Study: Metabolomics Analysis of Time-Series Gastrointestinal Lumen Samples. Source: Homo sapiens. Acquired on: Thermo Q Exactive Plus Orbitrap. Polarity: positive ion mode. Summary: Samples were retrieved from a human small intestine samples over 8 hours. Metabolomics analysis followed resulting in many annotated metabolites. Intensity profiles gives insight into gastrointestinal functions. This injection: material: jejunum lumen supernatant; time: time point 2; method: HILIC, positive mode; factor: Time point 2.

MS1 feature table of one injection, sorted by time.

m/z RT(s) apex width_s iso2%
318.1555 120 3.9e5 4 -
295.0796 120 1.7e5 4 -
288.1084 120 1.4e5 5 -
124.0760 121 3.7e5 4 -
136.1124 121 1.5e5 7 -
290.1242 121 4.6e5 4 -
163.1332 121 1.2e6 48 -
258.2797 121 3.1e5 3 -
153.0661 121 2.5e5 3 -
74.0965 122 2.0e6 3 -
100.0776 122 1.9e5 3 -
214.0309 123 5.8e5 6 -
173.1288 123 5.3e5 3 -
214.1124 123 2.0e5 3 -
100.1122 123 4.0e5 5 -
196.1807 123 1.4e5 15 -
74.0966 124 2.1e6 2 -
272.2339 124 1.3e6 4 -
123.0999 124 8.7e5 2 -
60.0447 124 8.7e5 2 -
126.0552 124 3.8e5 10 -
228.1734 124 2.3e5 4 -
249.1583 124 1.5e5 4 -
92.0371 124 3.4e5 3 -
376.1280 124 2.2e5 3 -
101.0793 125 6.3e5 9 -
229.1820 125 1.9e5 4 -
209.1652 125 1.6e5 4 -
102.1279 125 1.4e6 13 -
198.1771 125 2.3e5 3 -
227.1656 125 1.8e5 2 -
74.0966 126 2.1e6 2 -
61.0400 126 6.7e5 8 -
70.0653 126 3.2e5 5 -
60.0447 126 8.3e5 4 -
213.2278 126 1.4e5 3 -
114.0916 127 4.7e5 120 -
160.0971 127 1.9e5 3 -
205.1555 127 1.8e5 4 -
230.2483 128 1.0e6 2 -
